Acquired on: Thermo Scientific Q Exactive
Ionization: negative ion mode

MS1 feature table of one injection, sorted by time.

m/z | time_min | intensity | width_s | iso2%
488.170 | 4.52 | 2.1e5 | 9 | -
464.125 | 4.52 | 9.1e4 | 9 | -
295.086 | 4.52 | 7.4e4 | 9 | -
502.155 | 4.52 | 7.2e4 | 9 | -
378.136 | 4.52 | 7.0e4 | 7 | -
835.322 | 4.52 | 6.7e4 | 9 | -
115.939 | 4.52 | 6.2e4 | 122 | -
172.061 | 4.52 | 5.9e4 | 7 | -
200.056 | 4.52 | 5.8e4 | 9 | -
348.120 | 4.52 | 5.0e4 | 6 | -
490.149 | 4.52 | 4.7e4 | 10 | -
544.201 | 4.52 | 4.5e4 | 6 | -
684.106 | 4.52 | 4.4e4 | 7 | -
263.052 | 4.52 | 4.3e4 | 11 | -
181.061 | 4.54 | 3.9e5 | 9 | -
366.161 | 4.54 | 2.0e5 | 10 | -
120.016 | 4.57 | 1.6e5 | 82 | -
102.038 | 4.57 | 6.6e4 | 124 | -
119.035 | 4.57 | 5.0e4 | 35 | -
130.931 | 4.59 | 2.8e5 | 25 | -
132.929 | 4.59 | 1.3e5 | 16 | -
166.983 | 4.59 | 1.1e5 | 58 | -
78.986 | 4.59 | 7.8e4 | 10 | -
137.027 | 4.59 | 4.2e4 | 60 | -
118.975 | 4.59 | 4.2e4 | 77 | -
258.921 | 4.61 | 1.9e5 | 57 | -
94.951 | 4.61 | 1.4e5 | 10 | -
300.968 | 4.61 | 9.2e4 | 57 | -
146.082 | 4.61 | 5.6e4 | 9 | -
188.905 | 4.61 | 5.1e4 | 63 | -
257.924 | 4.61 | 5.0e4 | 56 | -
276.931 | 4.64 | 1.3e5 | 56 | -
173.957 | 4.64 | 1.3e5 | 56 | -
100.985 | 4.64 | 5.2e4 | 58 | -
96.009 | 4.66 | 1.6e5 | 137 | -
99.006 | 4.69 | 1.2e5 | 61 | -
155.947 | 4.69 | 5.6e4 | 57 | -
112.985 | 4.71 | 1.5e5 | 178 | -
174.954 | 4.71 | 8.3e4 | 56 | -
72.009 | 4.71 | 6.9e4 | 119 | -
194.939 | 4.71 | 6.4e4 | 40 | -
313.931 | 4.71 | 5.6e4 | 38 | -
95.010 | 4.74 | 1.1e5 | 16 | -
116.071 | 4.74 | 7.4e4 | 113 | -
94.951 | 4.76 | 1.1e5 | 7 | -
157.998 | 4.76 | 8.2e4 | 9 | -
235.953 | 4.78 | 3.8e5 | 60 | -
124.051 | 4.83 | 1.9e5 | 10 | -
86.025 | 4.83 | 1.3e5 | 140 | -
158.124 | 4.83 | 9.4e4 | 38 | -
134.973 | 4.91 | 8.0e4 | 45 | -
159.009 | 4.91 | 7.6e4 | 45 | -
147.946 | 4.93 | 1.6e5 | 46 | -
94.951 | 4.93 | 1.1e5 | 19 | -
149.944 | 4.93 | 7.5e4 | 43 | -
196.994 | 4.96 | 3.5e5 | 57 | -
205.062 | 4.96 | 1.3e5 | 10 | -
221.104 | 4.96 | 1.1e5 | 60 | -
157.997 | 4.96 | 9.2e4 | 19 | -
236.953 | 4.96 | 5.2e4 | 61 | -
176.983 | 4.98 | 6.4e4 | 61 | -
147.032 | 4.98 | 5.1e4 | 92 | -
109.040 | 5.01 | 3.1e5 | 38 | 4
215.837 | 5.01 | 9.2e4 | 44 | -
222.990 | 5.01 | 6.6e4 | 56 | -
160.067 | 5.03 | 4.4e4 | 46 | -
136.040 | 5.06 | 1.7e5 | 16 | -
148.906 | 5.06 | 1.4e5 | 47 | -
96.960 | 5.06 | 7.3e4 | 6 | -
105.960 | 5.06 | 5.6e4 | 191 | -
226.801 | 5.06 | 5.3e4 | 35 | -
156.991 | 5.06 | 5.1e4 | 82 | -
298.913 | 5.08 | 5.0e4 | 40 | -
106.041 | 5.10 | 1.3e5 | 6 | -
105.989 | 5.10 | 6.1e4 | 129 | -
94.951 | 5.13 | 9.8e4 | 9 | -
147.066 | 5.18 | 9.8e4 | 44 | -
335.125 | 5.20 | 1.4e5 | 24 | -
110.025 | 5.20 | 1.2e5 | 15 | -
224.803 | 5.20 | 1.2e5 | 32 | -
209.045 | 5.20 | 1.2e5 | 50 | -
219.175 | 5.23 | 2.6e5 | 147 | -
283.083 | 5.23 | 1.1e5 | 35 | -
146.966 | 5.23 | 9.5e4 | 40 | -
80.965 | 5.23 | 4.7e4 | 118 | -
242.176 | 5.23 | 4.6e4 | 43 | -
125.899 | 5.33 | 2.1e5 | 31 | -
119.947 | 5.33 | 1.3e5 | 22 | -
286.912 | 5.33 | 8.2e4 | 16 | -
74.961 | 5.33 | 5.5e4 | 21 | -
224.165 | 5.33 | 4.4e4 | 44 | -
209.934 | 5.35 | 9.9e4 | 21 | -
121.944 | 5.35 | 4.1e4 | 22 | -
210.931 | 5.37 | 3.9e5 | 21 | -
250.981 | 5.37 | 2.4e5 | 16 | -
171.832 | 5.37 | 1.0e5 | 28 | -
158.125 | 5.37 | 9.1e4 | 34 | -
95.010 | 5.37 | 8.2e4 | 13 | -
111.020 | 5.37 | 6.1e4 | 61 | -
252.978 | 5.40 | 8.9e4 | 18 | -
206.082 | 5.40 | 8.0e4 | 40 | -
137.986 | 5.40 | 4.8e4 | 32 | -
223.029 | 5.42 | 1.6e5 | 19 | -
100.022 | 5.42 | 5.7e4 | 125 | -
329.152 | 5.45 | 3.3e5 | 18 | 30
225.026 | 5.45 | 1.7e5 | 19 | -
312.908 | 5.45 | 1.6e5 | 22 | 41
157.998 | 5.45 | 8.9e4 | 15 | -
346.090 | 5.45 | 6.2e4 | 43 | -
371.101 | 5.45 | 4.7e4 | 21 | -
152.883 | 5.45 | 4.6e4 | 22 | -
158.126 | 5.45 | 4.5e4 | 24 | -
173.004 | 5.47 | 3.0e5 | 12 | -
203.034 | 5.47 | 2.4e5 | 15 | -
327.077 | 5.47 | 1.3e5 | 41 | -
205.031 | 5.47 | 7.0e4 | 15 | -
337.071 | 5.47 | 5.9e4 | 18 | -
227.023 | 5.47 | 5.3e4 | 18 | -
212.031 | 5.47 | 5.3e4 | 18 | -
234.048 | 5.47 | 4.8e4 | 22 | -
205.050 | 5.50 | 2.0e5 | 36 | -
135.894 | 5.50 | 7.6e4 | 19 | -
167.836 | 5.52 | 3.0e5 | 27 | -
276.978 | 5.52 | 2.9e5 | 15 | 39
169.833 | 5.52 | 2.6e5 | 27 | -
136.891 | 5.52 | 2.3e5 | 19 | -
130.996 | 5.52 | 2.2e5 | 25 | -
329.922 | 5.52 | 1.2e5 | 22 | -
275.981 | 5.52 | 6.7e4 | 15 | -
246.056 | 5.52 | 6.6e4 | 18 | -
210.033 | 5.52 | 5.6e4 | 16 | -
323.011 | 5.52 | 5.6e4 | 13 | -
171.830 | 5.52 | 5.1e4 | 25 | -
220.971 | 5.52 | 4.7e4 | 46 | -
128.999 | 5.55 | 3.3e5 | 25 | -
207.047 | 5.55 | 5.7e4 | 54 | -
150.886 | 5.55 | 5.0e4 | 24 | -
110.899 | 5.55 | 4.6e4 | 48 | -
108.902 | 5.57 | 6.9e4 | 59 | -
97.965 | 5.57 | 5.0e4 | 24 | -
118.001 | 5.60 | 1.3e5 | 62 | -
144.035 | 5.60 | 9.6e4 | 61 | -
157.998 | 5.60 | 7.2e4 | 12 | -
214.027 | 5.60 | 4.9e4 | 40 | -
116.004 | 5.62 | 1.9e5 | 67 | -
146.032 | 5.62 | 6.3e4 | 62 | -
174.964 | 5.65 | 5.1e4 | 55 | -
162.866 | 5.65 | 4.3e4 | 16 | -
123.949 | 5.69 | 1.2e5 | 9 | -
169.007 | 5.72 | 9.9e4 | 85 | -
170.051 | 5.72 | 6.0e4 | 100 | -
158.126 | 5.74 | 4.6e4 | 19 | -
171.004 | 5.77 | 8.8e4 | 97 | -
158.871 | 5.79 | 1.7e5 | 92 | -
224.007 | 5.82 | 1.3e5 | 76 | -
226.004 | 5.84 | 6.6e4 | 76 | -
162.866 | 5.84 | 4.6e4 | 59 | -
222.010 | 5.87 | 1.0e5 | 81 | -
160.868 | 5.87 | 8.1e4 | 98 | -
235.120 | 5.87 | 4.2e4 | 28 | -
301.107 | 5.97 | 1.2e5 | 33 | 31
123.949 | 6.07 | 2.7e5 | 22 | -
335.125 | 6.09 | 7.0e4 | 27 | -
236.033 | 6.09 | 4.5e4 | 25 | -
371.101 | 6.17 | 4.4e4 | 31 | -
157.998 | 6.24 | 4.3e4 | 22 | -
123.949 | 6.32 | 3.4e5 | 15 | -
125.946 | 6.39 | 3.8e5 | 37 | -
89.035 | 6.44 | 4.2e4 | 74 | -
167.998 | 6.46 | 2.0e5 | 9 | -
168.137 | 6.46 | 1.9e5 | 7 | -
218.935 | 6.46 | 5.1e4 | 7 | -
173.072 | 6.48 | 1.1e5 | 20 | -
108.045 | 6.51 | 2.1e5 | 39 | -
139.059 | 6.51 | 9.3e4 | 36 | -
149.998 | 6.51 | 6.6e4 | 9 | -
151.062 | 6.51 | 6.4e4 | 61 | -
150.114 | 6.56 | 9.9e4 | 19 | -
242.078 | 6.56 | 4.5e4 | 62 | -
121.053 | 6.58 | 9.2e4 | 36 | -
345.126 | 6.58 | 7.3e4 | 23 | -
167.997 | 6.63 | 2.8e5 | 24 | -
227.087 | 6.63 | 1.4e5 | 22 | -
203.042 | 6.63 | 1.0e5 | 29 | -
136.040 | 6.63 | 7.1e4 | 46 | -
360.120 | 6.63 | 6.6e4 | 26 | -
203.950 | 6.63 | 5.9e4 | 34 | -
236.105 | 6.65 | 2.0e5 | 36 | -
182.057 | 6.65 | 8.5e4 | 48 | -
168.136 | 6.68 | 2.8e5 | 16 | -
150.115 | 6.68 | 8.7e4 | 7 | -
204.136 | 6.68 | 5.6e4 | 20 | -
74.023 | 6.70 | 2.7e5 | 52 | -
169.063 | 6.70 | 8.6e4 | 36 | -
120.045 | 6.70 | 5.5e4 | 49 | -
309.170 | 6.70 | 4.9e4 | 40 | -
121.032 | 6.72 | 2.1e5 | 49 | -
221.154 | 6.75 | 1.4e5 | 36 | -
220.147 | 6.75 | 5.4e4 | 37 | -
160.869 | 6.75 | 4.3e4 | 87 | -
